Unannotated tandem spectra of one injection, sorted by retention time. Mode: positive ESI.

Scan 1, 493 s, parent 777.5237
**>40%** 777.5220
**<10%** 121.0666; 149.0592; 266.2495; 283.2307; 467.2608; 483.2296; 749.5336; 774.4686; 774.5838; 775.4721; 775.5429

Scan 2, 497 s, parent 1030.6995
**>40%** 1030.6997
**<10%** 143.1410; 173.0930; 206.0817; 227.1456; 227.2028; 609.2757; 785.5304; 998.6823

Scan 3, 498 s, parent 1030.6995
**>40%** 1030.6992
**<10%** 111.0429; 232.2186; 238.1104; 253.2201; 258.1129; 264.1203; 279.2316; 609.2636; 903.6357; 945.7154; 976.6922; 977.7134; 998.6667; 999.6803

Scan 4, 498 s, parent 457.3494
**>40%** 457.3504
**<10%** 190.1217

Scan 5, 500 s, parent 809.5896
**>40%** 809.5900
**<10%** 107.0859; 111.1099; 133.0987; 135.1140; 163.1107; 167.0856; 199.1758; 221.1531; 241.1083; 244.1298; 319.1924; 339.1953; 491.2547; 505.2395; 517.2744; 543.2939; 571.4313; 603.4673; 795.3774; 807.4587

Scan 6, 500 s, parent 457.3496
**>40%** 457.3495
**<10%** 189.1351

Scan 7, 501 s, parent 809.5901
**>40%** 809.5870
**10-40%** 807.4709
**<10%** 107.0875; 131.0866; 137.1002; 159.1198; 169.1238; 215.1342; 221.1527; 247.1636; 283.2318; 303.2385; 309.2326; 327.2051; 337.2729; 417.2986; 457.2944; 491.2625; 505.2434; 513.3842; 539.4086; 543.2872; 603.4501; 688.4495; 747.4491; 795.3677; 805.4662; 806.5079; 806.5890; 807.6133

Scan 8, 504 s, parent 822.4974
**>40%** 255.1192; 352.1735; 822.4949
**10-40%** 176.0689; 256.1226; 662.4217; 663.4226; 818.5988
**<10%** 109.1008; 121.0994; 135.1156; 235.1407; 243.0815; 307.2275; 352.3125; 353.1749; 359.2547; 408.2025; 438.2855; 565.2651; 657.3458; 664.4416; 699.3672; 803.4724; 819.3837; 819.6116; 820.6174

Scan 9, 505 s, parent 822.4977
**>40%** 352.1728; 822.4971
**10-40%** 176.0686; 255.1208; 662.4238; 663.4280
**<10%** 149.0949; 159.1157; 197.1135; 305.2114; 353.1819; 354.1784; 362.2232; 401.1510; 408.2001; 437.2875; 491.2634; 543.2835; 607.4391; 623.4417; 657.3562; 698.4199; 699.3758; 725.3907; 818.6051; 819.4867

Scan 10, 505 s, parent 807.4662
**>40%** 807.4632
**10-40%** 149.0984; 307.2281; 491.2538; 805.5466
**<10%** 157.0983; 339.1974; 423.3146; 493.2717; 543.2906; 607.4415; 791.5242; 793.4618; 803.5045; 804.5501

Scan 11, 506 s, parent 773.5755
**>40%** 773.5724
**10-40%** 771.5008
**<10%** 171.1168; 364.2147; 501.3969; 561.4511; 739.5322; 755.5298; 770.5241; 771.4416

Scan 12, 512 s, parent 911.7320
**>40%** 467.3610
**10-40%** 244.1333; 468.3651; 908.5416; 909.6414
**<10%** 109.0674; 909.5276

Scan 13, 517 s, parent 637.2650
**>40%** 550.2567; 637.2637
**10-40%** 491.2437; 492.2467; 551.2614; 552.2663
**<10%** 280.2660; 446.2398; 447.2481; 466.2281; 478.2283; 479.2439; 493.2529; 493.3554; 501.2243; 503.2437; 505.2619; 507.2611; 518.2271; 519.2310; 519.3609; 523.2257; 533.2479; 535.2297; 536.2407; 537.2496; 538.2488; 547.2383; 550.3703; 553.2721; 563.2236; 564.2314; 565.2451; 566.2401; 635.1695; 635.4331

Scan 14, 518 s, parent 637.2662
**>40%** 550.2576; 637.2655
**10-40%** 491.2438; 492.2475; 551.2604
**<10%** 479.2339; 493.2567; 501.2271; 502.2311; 503.2209; 505.2560; 506.2598; 535.2332; 536.2370; 537.2413; 538.2576; 546.2261; 552.2617; 563.2307; 564.2302

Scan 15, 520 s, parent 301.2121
**>40%** 258.2504
**10-40%** 240.2421; 257.2469; 259.2520; 276.2615; 299.3157; 301.2127
**<10%** 121.1007; 124.1217; 239.2361; 241.2461; 275.2570; 277.2599

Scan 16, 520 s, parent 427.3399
**>40%** 427.3386
**10-40%** 189.1020; 411.3575
**<10%** 144.1033; 145.1022; 203.1813; 424.4724; 425.2995; 425.3451

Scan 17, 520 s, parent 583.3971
**>40%** 583.3971
**10-40%** 135.0793; 580.4317; 581.2731; 581.3741; 581.4175
**<10%** 133.0626; 187.1077; 263.1622; 291.1963; 301.2158; 302.2108; 450.2850; 493.2588; 494.2576; 521.2525; 544.4708; 547.4322; 564.4651; 565.5239

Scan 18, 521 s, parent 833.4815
**>40%** 833.4803
**10-40%** 517.2754; 531.2557
**<10%** 117.0683; 121.0976; 157.0998; 159.1190; 169.1028; 201.1228; 213.1616; 241.1929; 281.1906; 327.1604; 333.2408; 339.1939; 347.2210; 509.2717; 518.2820; 519.2757; 533.2662; 543.2910; 555.2351; 556.2299; 557.2719; 558.2720; 577.2142; 632.4362; 741.5920; 829.5232; 829.6052; 830.5106; 830.6049; 830.7002; 831.4408; 831.5060; 831.6142

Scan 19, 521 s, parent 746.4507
**>40%** 472.2825; 746.4498
**10-40%** 134.0966; 473.2865
**<10%** 120.0794; 135.0994; 171.1173; 188.0699; 202.0837; 315.1685; 454.3424; 474.2839; 486.3127; 571.3620; 615.3588; 616.3586; 617.3533; 633.3685; 634.3634; 743.4465; 743.5115; 744.5215

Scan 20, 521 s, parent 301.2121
**>40%** 258.2513; 301.2104
**10-40%** 240.2414; 257.2488; 259.2519; 275.2594; 276.2606; 277.2592
**<10%** 109.1000; 110.1031; 117.0904; 173.1512; 187.1666; 239.2307; 299.3119

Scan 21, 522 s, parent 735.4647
**>40%** 735.4660
**10-40%** 467.2613; 468.2618
**<10%** 123.0806; 159.1140; 192.1801; 209.1899; 219.2166; 223.2063; 243.0790; 283.2256; 291.1926; 309.2394; 323.2265; 358.2338; 380.2884; 409.3031; 465.2585; 469.2693; 472.2930; 473.2740; 509.2741; 510.2668; 511.2862; 534.4183; 535.4321; 557.4166; 573.4081; 718.4778; 719.4896; 731.4374; 731.5182; 732.4289; 732.5178; 732.5718; 733.4493

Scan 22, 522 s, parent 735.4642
**>40%** 735.4664
**10-40%** 467.2597; 733.4452
**<10%** 135.1165; 185.0426; 203.0506; 231.1772; 283.2250; 284.2303; 291.1930; 292.1898; 311.2603; 333.2497; 371.2909; 380.2920; 403.3253; 468.2643; 469.2733; 493.3612; 509.2189; 509.2686; 510.2709; 555.4135; 714.5739; 731.4498; 732.4291; 732.5157; 732.5678

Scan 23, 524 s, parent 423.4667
**>40%** 423.4673
**<10%** 195.1196; 241.2648; 242.2751; 405.3630

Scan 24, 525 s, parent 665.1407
**>40%** 665.1415
**10-40%** 637.1445; 638.1500
**<10%** 125.0992; 186.1247; 198.2205; 206.1413; 269.0586; 333.1681; 379.0782; 464.3769; 608.1583; 609.1669; 610.1483; 619.1381; 629.1360; 629.4569; 636.1521; 647.1334; 648.1387; 649.1389; 661.4698; 661.5244; 662.5627; 663.4252; 663.5121

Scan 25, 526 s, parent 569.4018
**>40%** 569.4026
**<10%** 107.0869; 131.0892; 134.0941; 186.1345; 298.1205; 309.2808; 493.3331; 552.4248; 555.4023

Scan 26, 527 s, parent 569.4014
**>40%** 569.4027
**10-40%** 157.0967; 493.3275; 534.4403
**<10%** 109.1019; 119.0836; 121.0662; 133.0637; 134.0955; 142.9367; 145.1017; 189.1435; 310.2842; 483.1756; 525.3344

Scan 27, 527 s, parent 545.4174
**>40%** 476.2191; 503.2433; 545.4166
**10-40%** 134.0970; 191.1819; 309.2790; 421.2417; 447.1792; 461.1966; 475.2445; 477.2631; 488.2259; 489.2198; 521.2554; 543.3828
**<10%** 135.1030; 146.1086; 147.1132; 161.1289; 187.0873; 253.1905; 394.3568; 420.2293; 433.2188; 462.2567; 473.2027; 475.2105; 493.2621; 500.2248; 501.2285; 502.7755; 528.4542; 543.5114

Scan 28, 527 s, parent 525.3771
**>40%** 525.3766
**<10%** 147.0788; 411.3696; 486.4283; 523.2706; 523.3360; 523.3936

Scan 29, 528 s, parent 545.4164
**>40%** 461.1996; 476.2214; 503.2443; 521.2529
**10-40%** 134.0951; 421.2359; 447.1799; 477.2595; 488.2216; 522.2653; 545.4189
**<10%** 131.0835; 139.1120; 148.0709; 185.1350; 241.1986; 291.1977; 309.2785; 405.2036; 420.2254; 433.2009; 445.2056; 448.1881; 460.2257; 462.2498; 473.2268; 475.2175; 489.2294; 492.2184; 493.2615; 503.3234; 530.4570; 534.2261; 543.3137

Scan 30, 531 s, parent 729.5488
**>40%** 729.5478
**<10%** 134.0960; 143.1481; 144.0846; 147.1166; 149.1298; 205.1570; 207.1413; 245.1383; 276.2310; 311.2578; 337.0966; 533.4877; 559.2402; 566.4613; 591.2549; 592.2635; 594.3613; 595.3777; 596.3854; 607.2474; 697.5186; 726.4420; 727.4744; 727.5588

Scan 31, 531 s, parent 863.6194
**>40%** 200.1649
**10-40%** 156.1384; 201.1676; 863.6219
**<10%** 846.5938

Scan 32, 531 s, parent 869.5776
**>40%** 869.5776
**10-40%** 200.1636; 201.1666; 867.5589
**<10%** 123.1161; 126.0548; 162.1009; 202.1738; 275.1621; 340.1729; 515.2582; 626.3925; 865.6070; 866.5076; 866.6215; 867.4814

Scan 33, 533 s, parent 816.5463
**>40%** 153.0903; 171.1025; 365.2685; 425.2915; 525.3013; 541.3755; 701.4587; 761.4781
**10-40%** 121.1012; 125.0992; 143.0698; 147.1155; 149.1312; 154.0954; 163.1462; 172.1055; 177.1618; 179.1081; 211.0899; 347.2573; 385.3085; 403.3199; 413.1726; 426.2949; 463.3448; 481.3530; 485.3116; 503.3217; 542.3719; 641.4301; 662.4761; 679.4766; 680.4829; 683.4427; 739.4985; 812.5119

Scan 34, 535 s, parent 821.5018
**>40%** 200.1651
**10-40%** 201.1681; 525.3046; 701.4571; 761.4789; 762.4830; 819.5933; 821.5023
**<10%** 144.1000; 156.1378; 641.4408; 642.4335; 802.5695

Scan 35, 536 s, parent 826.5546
**>40%** 824.5496
**10-40%** 826.5547

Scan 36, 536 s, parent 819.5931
**>40%** 200.1646
**10-40%** 201.1676; 819.5915
**<10%** 156.1387; 761.4785; 802.5610

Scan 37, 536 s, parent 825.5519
**>40%** 825.5517
**10-40%** 200.1627; 201.1654; 821.4987; 822.5018; 823.5004
**<10%** 105.0694; 124.0907; 173.0964; 180.0857; 202.1700; 217.1599; 221.1365; 249.1640; 309.2375; 313.2608; 347.2219; 524.4203; 525.3083; 526.3068; 551.3607; 643.4459; 701.4727; 702.4539; 761.4747; 762.4847; 763.4812; 807.5023; 821.5991; 822.5927; 823.3702

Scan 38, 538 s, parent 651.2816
**>40%** 564.2721; 651.2812
**10-40%** 501.2280; 505.2598; 563.2275; 565.2755
**<10%** 134.0951; 477.2253; 491.2408; 502.2330; 506.2620; 519.2697; 519.3586; 520.3708; 524.2559; 533.2604; 535.2390; 536.2404; 537.2465; 549.2469; 550.2526; 551.2722; 563.2874; 564.3480; 566.2805; 649.4540

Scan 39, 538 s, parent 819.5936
**>40%** 200.1646
**10-40%** 201.1678; 819.5927
**<10%** 156.1366; 233.1871; 525.3047; 701.4622; 761.4778; 802.5692; 803.5764

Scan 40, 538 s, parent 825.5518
**>40%** 825.5499
**10-40%** 200.1598; 201.1628; 525.3015; 535.3416; 642.4377; 701.4637; 702.4665; 761.4857; 762.4813; 821.4919; 822.5059; 822.7081; 823.5059
**<10%** 173.0878; 309.2473; 333.2473; 347.2241; 526.3046; 641.4512; 745.5305; 763.4926; 764.4903; 823.4478

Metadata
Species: Cyanobacteria
MS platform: maXis
Project: Cyanobacteria Plate 32 33 34
